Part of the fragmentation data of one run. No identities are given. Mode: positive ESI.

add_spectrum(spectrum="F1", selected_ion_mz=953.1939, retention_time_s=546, peakList=[(165.093, 48), (179.076, 48), (217.122, 51), (232.175, 52), (274.263, 54), (277.161, 52), (301.204, 49), (338.192, 52), (341.254, 52), (346.246, 53), (347.090, 59), (347.247, 48), (361.263, 82), (365.215, 51), (439.150, 53), (451.285, 56), (487.228, 49), (498.374, 52), (526.272, 56), (527.318, 51), (529.138, 52), (558.230, 57), (584.237, 82), (584.593, 70), (658.874, 74), (659.357, 82), (660.372, 84), (683.388, 57), (697.333, 72), (840.535, 77), (841.531, 52), (886.254, 60), (922.559, 52), (942.954, 51), (950.503, 70), (951.557, 100)])

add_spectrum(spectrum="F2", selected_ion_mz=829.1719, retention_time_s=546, peakList=[(185.041, 43), (301.084, 46), (315.100, 87), (343.126, 22), (371.166, 41), (373.113, 43), (385.182, 31), (425.209, 24), (429.172, 23), (430.184, 22), (443.192, 28), (465.257, 24), (497.238, 22), (497.310, 27), (499.244, 22), (519.291, 73), (520.300, 56), (533.267, 27), (551.282, 31), (591.308, 100), (592.311, 31), (619.345, 28), (620.361, 30), (633.358, 26), (647.377, 58), (661.388, 48), (662.395, 32), (663.397, 27), (691.407, 37), (701.418, 46), (702.425, 41), (703.436, 25), (734.438, 29), (741.441, 30), (811.492, 30), (812.498, 30)])

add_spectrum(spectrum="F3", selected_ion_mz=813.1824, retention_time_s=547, peakList=[(109.064, 22), (158.961, 22), (164.100, 24), (180.065, 22), (203.108, 23), (283.291, 23), (291.125, 27), (301.080, 22), (301.211, 25), (311.138, 24), (333.245, 27), (335.226, 22), (374.176, 22), (374.243, 39), (379.709, 23), (395.102, 23), (414.229, 25), (417.296, 24), (519.287, 100), (523.279, 23), (528.319, 23), (535.283, 66), (536.301, 49), (541.344, 23), (559.317, 25), (573.164, 23), (587.476, 26), (651.468, 22), (734.292, 24), (809.548, 25), (810.432, 26), (810.530, 37), (810.648, 27), (811.378, 23), (811.485, 29), (811.551, 39)])

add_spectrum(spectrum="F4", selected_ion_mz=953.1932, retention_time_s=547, peakList=[(164.110, 67), (176.079, 64), (213.164, 60), (219.112, 73), (223.122, 100), (240.123, 66), (257.188, 60), (294.203, 73), (317.170, 58), (319.225, 69), (321.188, 58), (332.111, 63), (348.245, 73), (372.907, 60), (389.854, 67), (396.202, 63), (423.138, 78), (497.313, 73), (520.363, 60), (527.341, 67), (565.311, 63), (574.198, 81), (577.326, 63), (584.615, 72), (586.659, 66), (601.419, 76), (619.751, 84), (631.333, 70), (681.423, 64), (697.343, 94), (795.394, 97), (821.484, 60), (822.785, 63), (948.046, 73), (951.471, 70), (951.559, 78)])

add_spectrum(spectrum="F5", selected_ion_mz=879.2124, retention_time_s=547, peakList=[(136.088, 8), (139.108, 8), (147.005, 8), (164.109, 9), (185.793, 9), (186.091, 35), (202.057, 8), (223.131, 29), (244.071, 9), (262.246, 13), (277.227, 10), (309.169, 8), (333.127, 8), (391.215, 8), (396.216, 23), (397.225, 8), (398.230, 9), (409.197, 9), (414.224, 100), (415.227, 33), (416.222, 9), (443.267, 9), (455.270, 8), (478.160, 8), (496.949, 9), (503.380, 8), (527.307, 21), (561.258, 12), (594.309, 10), (652.463, 12), (807.602, 13), (813.507, 12), (815.525, 10), (876.459, 11), (876.624, 9), (877.554, 24)])

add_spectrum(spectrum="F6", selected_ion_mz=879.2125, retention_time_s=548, peakList=[(149.095, 10), (149.976, 10), (166.113, 11), (186.089, 40), (197.134, 10), (223.132, 47), (231.072, 10), (235.061, 9), (250.250, 12), (310.150, 9), (313.273, 9), (345.070, 9), (397.329, 12), (414.226, 100), (415.064, 9), (415.227, 31), (417.248, 11), (430.671, 11), (430.944, 11), (441.271, 9), (484.776, 11), (494.441, 12), (499.348, 11), (503.367, 9), (521.167, 9), (527.305, 30), (535.264, 11), (543.314, 12), (623.120, 9), (623.408, 9), (625.427, 9), (813.511, 17), (841.489, 9), (876.594, 11), (877.489, 12), (877.563, 17)])

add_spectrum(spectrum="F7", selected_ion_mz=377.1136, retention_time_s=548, peakList=[(124.994, 30), (149.100, 35), (165.050, 35), (175.090, 37), (177.129, 36), (191.109, 31), (195.119, 35), (203.020, 28), (236.180, 28), (249.150, 39), (250.147, 40), (261.219, 29), (265.148, 41), (277.178, 72), (287.207, 34), (288.206, 39), (305.228, 35), (313.215, 49), (313.273, 29), (317.248, 66), (319.261, 33), (322.756, 43), (340.938, 43), (359.793, 40), (361.274, 19), (362.285, 38), (374.261, 31), (374.685, 35), (375.250, 100), (375.291, 32), (375.324, 47)])

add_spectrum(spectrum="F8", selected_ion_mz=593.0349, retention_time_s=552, peakList=[(159.119, 16), (201.060, 16), (226.114, 15), (268.112, 21), (294.217, 16), (301.207, 43), (313.199, 16), (323.167, 20), (325.143, 16), (327.226, 17), (409.173, 17), (430.242, 16), (432.197, 16), (459.209, 21), (462.246, 20), (462.734, 16), (477.260, 20), (487.404, 17), (489.162, 22), (492.251, 24), (505.237, 25), (506.236, 15), (518.517, 16), (533.253, 100), (534.254, 82), (535.277, 21), (562.140, 20), (564.224, 22), (565.279, 22), (576.299, 16), (590.168, 15), (590.548, 15), (591.191, 30), (591.290, 25), (591.383, 23), (591.427, 16)])

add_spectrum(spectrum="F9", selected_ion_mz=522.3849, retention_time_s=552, peakList=[(111.045, 100), (155.905, 37), (167.110, 37), (173.087, 36), (184.896, 33), (195.002, 42), (195.144, 33), (202.059, 45), (220.171, 39), (253.002, 34), (265.138, 30), (268.102, 33), (271.322, 39), (275.200, 34), (316.731, 31), (340.057, 33), (364.880, 31), (375.220, 51), (377.711, 33), (385.240, 31), (395.253, 33), (411.213, 30), (411.245, 34), (412.252, 37), (423.334, 34), (437.176, 35), (461.318, 39), (478.295, 31), (481.303, 38), (485.161, 34), (512.359, 37), (518.014, 34), (519.367, 31), (520.182, 33), (520.586, 55), (522.381, 39)])

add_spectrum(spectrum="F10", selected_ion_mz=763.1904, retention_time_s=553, peakList=[(119.053, 37), (173.045, 42), (175.146, 78), (177.111, 32), (201.043, 31), (229.210, 37), (250.155, 33), (259.171, 31), (285.249, 64), (315.203, 41), (319.226, 34), (325.188, 46), (326.211, 32), (339.210, 40), (349.252, 32), (359.253, 35), (361.264, 31), (365.108, 32), (373.041, 33), (375.251, 34), (393.261, 38), (405.294, 32), (414.233, 35), (418.208, 32), (469.270, 100), (470.271, 36), (536.300, 45), (603.460, 42), (645.918, 32), (669.342, 42), (716.354, 33), (726.531, 35), (759.510, 98), (760.491, 75), (760.647, 38), (761.505, 42)])

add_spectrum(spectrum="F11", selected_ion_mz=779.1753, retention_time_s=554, peakList=[(185.043, 21), (195.065, 16), (199.131, 19), (201.040, 22), (227.052, 18), (301.090, 55), (333.205, 23), (349.239, 24), (373.112, 18), (385.183, 27), (388.131, 19), (415.156, 15), (423.333, 16), (429.174, 26), (443.184, 14), (457.205, 21), (469.280, 100), (470.279, 29), (485.245, 16), (513.261, 15), (541.296, 70), (542.301, 24), (543.297, 21), (552.281, 16), (556.302, 17), (583.341, 16), (611.372, 19), (612.381, 40), (613.391, 15), (641.386, 25), (644.369, 29), (694.402, 22), (761.472, 48), (762.479, 35), (763.488, 15), (777.475, 28)])

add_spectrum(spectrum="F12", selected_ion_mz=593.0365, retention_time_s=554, peakList=[(109.063, 16), (153.097, 18), (174.149, 17), (181.095, 17), (257.185, 17), (275.209, 21), (281.164, 21), (291.200, 16), (301.214, 32), (302.231, 17), (323.231, 18), (367.247, 17), (431.204, 18), (434.728, 23), (461.233, 33), (477.273, 18), (505.218, 24), (518.227, 16), (533.249, 100), (534.255, 74), (542.835, 19), (550.288, 17), (555.333, 17), (565.277, 27), (568.020, 17), (579.446, 17), (589.260, 17), (589.434, 16), (589.767, 17), (590.240, 27), (590.377, 22), (590.445, 19), (590.566, 18), (591.183, 29), (591.271, 31), (591.393, 21)])

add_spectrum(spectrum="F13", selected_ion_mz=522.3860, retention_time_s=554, peakList=[(109.103, 50), (111.045, 73), (112.049, 40), (123.055, 44), (144.091, 45), (145.093, 44), (164.108, 46), (173.136, 53), (176.988, 36), (180.110, 51), (195.002, 61), (196.007, 47), (199.097, 44), (221.129, 45), (247.202, 37), (268.291, 49), (270.152, 38), (299.296, 36), (307.107, 39), (307.156, 37), (316.199, 52), (326.182, 37), (354.220, 40), (378.205, 39), (383.222, 51), (390.731, 36), (394.011, 39), (412.257, 100), (442.388, 39), (454.287, 36), (461.210, 44), (472.497, 50), (481.285, 67), (519.392, 39), (519.532, 39), (520.320, 62)])

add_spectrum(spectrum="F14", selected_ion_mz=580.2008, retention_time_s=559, peakList=[(123.084, 20), (165.132, 18), (170.094, 16), (196.765, 18), (211.133, 17), (219.189, 19), (252.164, 16), (253.091, 20), (257.189, 18), (262.117, 17), (275.203, 31), (285.242, 50), (296.207, 17), (306.184, 18), (319.229, 16), (349.238, 47), (350.239, 40), (352.257, 26), (354.209, 17), (387.309, 18), (399.816, 16), (405.779, 18), (430.300, 17), (479.345, 18), (496.343, 55), (497.342, 21), (502.510, 18), (537.326, 17), (538.388, 100), (539.391, 66), (559.434, 31), (560.436, 24), (576.385, 16), (577.357, 19), (577.441, 26), (578.388, 21)])

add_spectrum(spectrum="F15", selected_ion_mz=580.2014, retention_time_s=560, peakList=[(132.094, 13), (147.122, 17), (149.129, 15), (155.088, 13), (170.993, 13), (173.095, 12), (174.107, 13), (187.149, 12), (195.150, 13), (211.208, 15), (255.001, 13), (275.196, 19), (283.189, 12), (285.245, 85), (286.246, 29), (287.257, 24), (349.240, 32), (350.237, 27), (353.240, 15), (390.739, 16), (407.308, 15), (465.452, 16), (478.333, 15), (496.341, 72), (497.349, 27), (511.130, 13), (520.371, 17), (538.388, 100), (539.388, 32), (541.414, 17), (559.435, 44), (560.440, 22), (561.431, 21), (561.472, 12), (577.445, 26), (578.440, 15)])

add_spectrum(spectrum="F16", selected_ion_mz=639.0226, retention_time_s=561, peakList=[(158.973, 24), (285.240, 44), (286.253, 42), (339.180, 38), (346.206, 32), (413.215, 50), (422.237, 24), (451.125, 25), (451.208, 30), (453.224, 29), (455.230, 23), (465.228, 27), (479.373, 100), (479.746, 27), (480.373, 44), (492.207, 28), (503.247, 60), (505.262, 33), (507.280, 32), (509.292, 32), (524.246, 25), (535.270, 39), (537.247, 45), (551.269, 45), (552.273, 95), (561.245, 33), (563.255, 32), (576.271, 23), (593.266, 23), (596.286, 24), (597.375, 38), (598.373, 25), (623.403, 32), (635.418, 43), (636.437, 26), (637.261, 30)])

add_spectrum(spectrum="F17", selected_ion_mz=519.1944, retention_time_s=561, peakList=[(111.045, 60), (117.074, 54), (121.103, 46), (123.117, 53), (131.085, 52), (158.964, 47), (164.986, 52), (170.156, 52), (179.110, 48), (183.093, 47), (189.166, 54), (195.001, 45), (195.175, 47), (201.170, 45), (211.205, 82), (232.135, 55), (233.009, 51), (233.110, 45), (241.185, 60), (272.115, 61), (283.217, 53), (285.254, 53), (291.193, 49), (299.070, 59), (321.248, 67), (368.718, 45), (380.213, 45), (384.260, 48), (388.194, 55), (390.228, 59), (426.839, 49), (445.378, 46), (484.828, 49), (517.195, 48), (517.341, 82), (517.374, 100)])

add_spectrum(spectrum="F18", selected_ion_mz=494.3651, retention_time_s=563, peakList=[(158.122, 71), (168.102, 91), (203.048, 79), (220.928, 95), (226.964, 71), (234.108, 89), (242.283, 100), (257.103, 75), (268.194, 68), (270.310, 87), (301.177, 77), (308.288, 70), (321.117, 89), (321.235, 71), (340.310, 75), (345.255, 62), (397.440, 80), (428.304, 79), (430.915, 70), (437.709, 98), (443.239, 91), (444.232, 73), (447.337, 95), (468.299, 71), (488.772, 93), (492.360, 45)])

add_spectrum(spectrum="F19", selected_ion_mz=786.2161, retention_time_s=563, peakList=[(109.105, 24), (119.083, 16), (136.090, 17), (165.119, 17), (189.084, 17), (222.092, 16), (228.960, 19), (299.105, 17), (310.031, 18), (313.273, 37), (333.212, 20), (335.258, 24), (342.219, 18), (345.196, 16), (349.238, 16), (355.285, 16), (360.280, 17), (399.231, 19), (403.280, 100), (404.287, 27), (405.190, 20), (421.319, 17), (431.300, 18), (453.292, 17), (525.415, 17), (605.483, 22), (605.541, 17), (606.478, 18), (609.449, 42), (610.499, 83), (610.571, 19), (611.509, 44), (623.466, 17), (656.410, 17), (782.722, 25), (783.526, 22)])

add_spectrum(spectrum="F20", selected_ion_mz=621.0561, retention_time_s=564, peakList=[(506.233, 5), (517.263, 7), (533.253, 4), (535.272, 100), (536.275, 30), (537.279, 5)])

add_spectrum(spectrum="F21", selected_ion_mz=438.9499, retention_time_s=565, peakList=[(121.107, 6), (133.956, 6), (135.117, 8), (151.075, 6), (162.961, 5), (176.114, 6), (177.170, 6), (184.941, 7), (195.136, 5), (214.131, 5), (237.175, 5), (268.138, 7), (277.179, 35), (278.182, 6), (279.153, 6), (280.122, 5), (309.216, 7), (321.881, 5), (327.208, 5), (356.201, 5), (361.237, 5), (367.261, 5), (371.162, 9), (377.309, 5), (378.307, 6), (389.651, 6), (401.746, 13), (402.228, 9), (419.430, 6), (436.282, 7), (436.781, 6), (437.047, 6), (437.130, 100), (437.236, 8), (437.293, 5), (437.426, 6)])

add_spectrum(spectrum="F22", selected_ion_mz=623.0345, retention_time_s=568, peakList=[(113.101, 7), (169.060, 8), (262.250, 10), (313.271, 12), (367.172, 9), (422.253, 13), (447.235, 7), (461.235, 14), (462.232, 10), (473.236, 12), (474.389, 7), (486.253, 8), (487.217, 7), (489.285, 8), (491.248, 7), (503.240, 11), (506.236, 12), (517.259, 11), (518.273, 14), (533.256, 22), (534.255, 10), (535.268, 68), (536.270, 41), (537.272, 11), (545.255, 20), (546.248, 12), (547.264, 10), (564.268, 9), (573.245, 14), (574.248, 15), (602.589, 17), (603.599, 9), (604.587, 9), (605.273, 8), (606.474, 9), (621.303, 100)])

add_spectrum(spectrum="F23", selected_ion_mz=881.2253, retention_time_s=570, peakList=[(186.089, 11), (187.146, 4), (223.130, 20), (224.135, 8), (235.171, 4), (262.255, 5), (396.211, 19), (397.216, 12), (414.147, 5), (414.224, 100), (415.227, 36), (416.231, 8), (522.603, 5), (527.309, 30), (528.307, 17), (529.318, 5), (542.887, 4), (547.678, 4), (877.467, 16), (878.473, 9), (879.565, 37), (879.660, 5)])

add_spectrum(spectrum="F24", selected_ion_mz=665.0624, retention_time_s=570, peakList=[(133.114, 20), (135.077, 20), (135.117, 21), (158.968, 21), (217.207, 23), (269.168, 23), (293.135, 23), (300.279, 21), (307.216, 24), (313.234, 29), (313.285, 41), (331.181, 30), (331.212, 21), (339.188, 21), (384.380, 23), (459.217, 31), (469.280, 23), (507.395, 37), (533.285, 27), (561.247, 100), (562.257, 37), (574.231, 20), (575.302, 83), (576.299, 29), (578.316, 20), (603.298, 52), (604.302, 54), (605.298, 30), (615.293, 21), (623.286, 41), (623.750, 21), (651.450, 26), (662.441, 50), (662.512, 22), (663.323, 32), (663.451, 35)])

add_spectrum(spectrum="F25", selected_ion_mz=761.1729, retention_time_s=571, peakList=[(137.104, 11), (145.050, 10), (200.098, 9), (205.132, 9), (226.955, 9), (236.139, 9), (237.154, 9), (285.237, 12), (311.252, 17), (315.194, 26), (316.205, 11), (332.277, 9), (383.199, 9), (404.272, 9), (469.275, 100), (470.279, 9), (492.089, 9), (492.881, 11), (505.395, 18), (506.268, 11), (533.269, 35), (534.274, 15), (559.440, 14), (566.167, 11), (585.453, 10), (600.443, 9), (622.817, 9), (691.407, 11), (727.438, 10), (757.448, 13), (757.497, 15), (757.603, 17), (758.623, 11), (758.678, 13), (759.330, 9), (759.516, 10)])

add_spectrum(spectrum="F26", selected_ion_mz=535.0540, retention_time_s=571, peakList=[(73.899, 13), (171.103, 12), (226.952, 12), (253.202, 12), (279.192, 14), (305.227, 14), (321.237, 16), (331.879, 12), (378.155, 12), (406.211, 28), (408.227, 12), (419.181, 29), (420.231, 20), (433.200, 20), (434.200, 19), (434.238, 37), (435.247, 27), (436.254, 28), (440.009, 13), (446.125, 12), (447.215, 62), (448.218, 26), (448.256, 19), (461.236, 21), (463.281, 19), (477.233, 18), (504.309, 13), (506.231, 25), (506.465, 12), (507.273, 100), (508.278, 40), (509.286, 26), (517.271, 12), (520.245, 12), (532.859, 14), (533.248, 49)])

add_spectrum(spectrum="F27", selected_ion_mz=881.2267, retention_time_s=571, peakList=[(162.156, 6), (164.109, 6), (186.088, 11), (202.051, 4), (223.133, 21), (224.149, 8), (241.138, 5), (243.105, 5), (279.305, 4), (347.158, 4), (362.921, 5), (396.215, 16), (397.222, 7), (402.151, 5), (403.276, 6), (414.225, 100), (415.226, 19), (416.225, 9), (455.255, 5), (498.894, 5), (525.232, 5), (526.323, 8), (527.310, 19), (528.308, 18), (583.248, 8), (679.538, 4), (687.603, 5), (792.976, 5), (877.472, 36), (877.535, 19), (878.469, 7), (878.553, 11), (878.638, 12), (879.473, 8), (879.565, 43), (879.647, 5)])

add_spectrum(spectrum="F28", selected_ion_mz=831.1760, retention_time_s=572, peakList=[(117.072, 42), (188.024, 40), (189.114, 40), (209.191, 42), (239.244, 67), (313.274, 64), (314.278, 55), (335.255, 54), (349.238, 96), (470.346, 43), (519.288, 77), (521.287, 44), (523.318, 49), (553.284, 44), (561.168, 44), (575.255, 43), (587.467, 100), (591.286, 40), (592.298, 56), (605.470, 45), (606.462, 45), (647.378, 51), (666.637, 40), (701.412, 44), (703.411, 57), (743.430, 60), (744.431, 46), (761.479, 96), (762.488, 68), (763.502, 67), (764.509, 64), (813.499, 51), (827.583, 60), (828.586, 71), (829.512, 93), (829.580, 51)])

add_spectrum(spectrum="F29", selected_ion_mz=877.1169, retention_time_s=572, peakList=[(164.106, 7), (186.088, 20), (223.132, 14), (259.075, 8), (262.249, 7), (270.988, 5), (281.061, 6), (299.070, 6), (302.206, 5), (315.976, 6), (333.156, 5), (374.235, 6), (375.245, 10), (396.214, 17), (397.216, 9), (413.196, 6), (414.223, 100), (415.231, 11), (494.571, 6), (527.307, 24), (528.309, 9), (537.303, 6), (583.252, 9), (585.257, 7), (613.474, 6), (621.231, 5), (629.474, 7), (807.516, 32), (808.531, 16), (809.529, 10), (829.502, 12), (830.500, 14), (838.471, 10), (862.713, 7), (873.495, 5), (875.461, 5)])

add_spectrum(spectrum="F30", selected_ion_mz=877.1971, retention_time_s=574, peakList=[(152.065, 5), (164.109, 9), (186.091, 16), (223.133, 26), (255.080, 4), (346.241, 5), (350.011, 4), (374.229, 10), (374.989, 4), (375.236, 9), (396.214, 10), (397.229, 6), (401.245, 4), (411.144, 4), (412.187, 6), (414.226, 100), (414.459, 4), (415.229, 16), (416.228, 5), (497.299, 6), (520.849, 5), (527.308, 22), (528.310, 6), (538.292, 6), (557.432, 4), (583.255, 5), (610.437, 4), (623.278, 5), (807.525, 47), (808.524, 23), (809.520, 8), (829.502, 12), (830.503, 11), (837.516, 6), (873.507, 7), (875.575, 9)])

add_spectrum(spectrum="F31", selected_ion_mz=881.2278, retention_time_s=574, peakList=[(164.108, 8), (186.089, 10), (223.130, 17), (226.956, 4), (375.238, 5), (377.268, 7), (396.214, 20), (397.217, 6), (414.226, 100), (415.229, 30), (527.308, 16), (528.310, 13), (877.472, 15), (877.555, 20), (878.475, 16), (878.558, 20), (879.476, 7), (879.566, 36), (879.664, 7)])

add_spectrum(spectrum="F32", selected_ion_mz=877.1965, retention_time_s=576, peakList=[(164.106, 9), (186.090, 21), (197.137, 6), (216.929, 7), (217.123, 6), (223.132, 14), (286.142, 6), (301.211, 10), (330.886, 6), (333.149, 6), (349.267, 7), (361.872, 7), (374.238, 11), (375.233, 8), (396.214, 18), (397.210, 10), (414.226, 100), (415.227, 34), (416.216, 6), (476.278, 7), (527.307, 21), (528.313, 9), (534.499, 6), (573.260, 7), (579.974, 7), (583.250, 25), (584.253, 12), (613.469, 8), (621.237, 11), (624.258, 6), (807.506, 8), (808.505, 6), (809.538, 8), (829.510, 8), (839.477, 12), (873.519, 9)])

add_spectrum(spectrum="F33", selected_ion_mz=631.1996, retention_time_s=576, peakList=[(145.038, 27), (158.962, 43), (189.128, 30), (231.100, 28), (250.265, 27), (253.161, 27), (262.249, 28), (265.122, 37), (275.127, 32), (277.215, 52), (279.192, 61), (282.989, 27), (285.234, 27), (307.202, 27), (321.238, 48), (335.270, 28), (347.321, 27), (352.100, 31), (362.933, 66), (373.284, 36), (375.249, 100), (376.260, 28), (403.273, 26), (424.896, 33), (430.913, 30), (475.384, 27), (486.284, 27), (500.255, 25), (525.255, 26), (553.300, 28), (561.881, 29), (585.426, 27), (592.303, 28), (628.423, 49), (628.471, 33), (628.587, 34)])

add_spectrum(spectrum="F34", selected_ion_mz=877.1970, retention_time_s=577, peakList=[(186.090, 22), (223.130, 18), (226.953, 17), (262.249, 11), (302.837, 9), (334.214, 10), (355.221, 9), (374.228, 20), (396.214, 41), (414.225, 100), (415.231, 13), (415.279, 8), (473.290, 9), (523.587, 8), (527.314, 24), (579.293, 10), (583.251, 8), (584.249, 14), (628.461, 9), (805.500, 9), (807.538, 18), (809.526, 9), (829.488, 10), (835.504, 12), (838.491, 10), (839.458, 9), (839.499, 13), (843.551, 9), (849.446, 8), (855.489, 10), (859.398, 8), (873.515, 18), (874.526, 13), (874.575, 15), (875.432, 11), (875.494, 17)])

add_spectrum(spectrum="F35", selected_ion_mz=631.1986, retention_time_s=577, peakList=[(109.101, 29), (110.103, 33), (158.970, 35), (183.069, 34), (191.142, 31), (209.105, 30), (214.151, 37), (223.101, 29), (232.132, 31), (263.237, 31), (279.194, 100), (280.191, 29), (288.206, 29), (289.247, 29), (307.237, 35), (313.312, 31), (314.172, 33), (315.203, 32), (316.855, 29), (330.904, 29), (334.203, 35), (343.250, 29), (357.240, 29), (362.921, 30), (375.249, 83), (376.254, 58), (377.212, 29), (430.908, 54), (465.349, 31), (509.044, 37), (587.359, 39), (598.390, 32), (618.409, 29), (627.539, 29), (628.432, 34), (629.411, 56)])

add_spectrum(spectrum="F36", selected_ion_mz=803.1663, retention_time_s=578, peakList=[(133.103, 9), (137.100, 10), (146.121, 9), (158.961, 10), (187.013, 10), (226.953, 14), (273.186, 11), (301.080, 15), (301.764, 11), (302.182, 10), (313.277, 18), (314.277, 9), (314.324, 9), (321.240, 10), (333.222, 15), (380.171, 10), (413.112, 10), (425.192, 9), (456.190, 10), (497.313, 59), (498.313, 24), (503.121, 11), (527.277, 10), (527.309, 9), (549.275, 19), (556.571, 9), (582.454, 9), (585.621, 9), (586.658, 10), (624.522, 30), (675.370, 37), (675.483, 10), (676.377, 18), (799.579, 42), (800.555, 100), (801.562, 79)])

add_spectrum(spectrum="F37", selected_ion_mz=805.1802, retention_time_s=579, peakList=[(149.059, 9), (202.133, 11), (218.124, 9), (321.236, 9), (322.241, 9), (331.185, 27), (341.256, 9), (367.252, 11), (373.210, 9), (397.145, 11), (415.161, 10), (440.126, 9), (468.284, 10), (497.305, 100), (498.314, 28), (519.284, 12), (520.295, 12), (549.262, 34), (550.274, 20), (591.314, 9), (624.509, 35), (625.524, 14), (626.543, 12), (643.439, 10), (675.370, 79), (676.371, 33), (677.380, 11), (703.427, 11), (719.427, 15), (759.467, 10), (787.578, 9), (801.549, 67), (801.711, 11), (802.549, 40), (803.482, 12), (803.558, 27)])

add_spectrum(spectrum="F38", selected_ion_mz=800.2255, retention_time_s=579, peakList=[(157.100, 12), (158.968, 8), (160.120, 8), (164.080, 8), (185.050, 8), (197.106, 8), (277.143, 11), (313.172, 8), (313.275, 12), (331.188, 18), (346.854, 9), (365.232, 8), (375.255, 12), (396.258, 9), (422.336, 8), (473.259, 9), (491.335, 8), (497.306, 37), (508.399, 12), (527.268, 8), (549.267, 10), (556.588, 11), (574.316, 9), (624.513, 100), (625.519, 28), (626.522, 12), (666.518, 11), (668.531, 9), (675.373, 17), (697.843, 8), (759.560, 9), (769.515, 10), (782.542, 8), (797.545, 10), (798.569, 28), (798.710, 9)])

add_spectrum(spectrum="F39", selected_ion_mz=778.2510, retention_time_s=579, peakList=[(163.148, 6), (253.275, 6), (264.267, 14), (266.251, 6), (282.279, 40), (283.286, 8), (300.293, 24), (302.273, 11), (313.274, 7), (318.301, 5), (344.277, 6), (385.174, 5), (459.106, 5), (469.279, 8), (536.504, 5), (548.503, 8), (549.492, 9), (555.316, 6), (566.509, 11), (567.513, 17), (568.522, 6), (584.525, 28), (585.525, 11), (602.534, 100), (603.466, 7), (603.536, 53), (604.540, 15), (605.552, 8), (613.479, 6), (653.377, 7), (654.399, 7), (693.414, 9), (760.557, 10), (765.495, 5), (775.623, 14), (776.617, 9)])

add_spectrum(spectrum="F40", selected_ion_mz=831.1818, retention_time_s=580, peakList=[(205.098, 24), (222.199, 23), (276.204, 29), (307.219, 22), (313.167, 24), (313.275, 100), (314.275, 30), (329.125, 25), (338.188, 25), (349.242, 38), (349.272, 63), (414.226, 76), (415.231, 28), (425.174, 39), (519.291, 37), (521.310, 46), (587.466, 33), (594.324, 34), (605.482, 50), (606.479, 22), (666.634, 28), (667.640, 26), (703.404, 47), (703.472, 33), (705.411, 85), (706.416, 43), (707.427, 30), (745.441, 57), (759.517, 22), (785.478, 89), (786.475, 32), (813.486, 28), (814.488, 28), (815.546, 44), (828.535, 24), (829.497, 40)])

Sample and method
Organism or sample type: Cyanobacteria
Acquired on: maXis
Preparation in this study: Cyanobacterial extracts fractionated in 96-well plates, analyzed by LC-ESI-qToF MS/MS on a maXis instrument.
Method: LC-ESI-qToF MS/MS, maXis
Dataset: Cyanobacteria
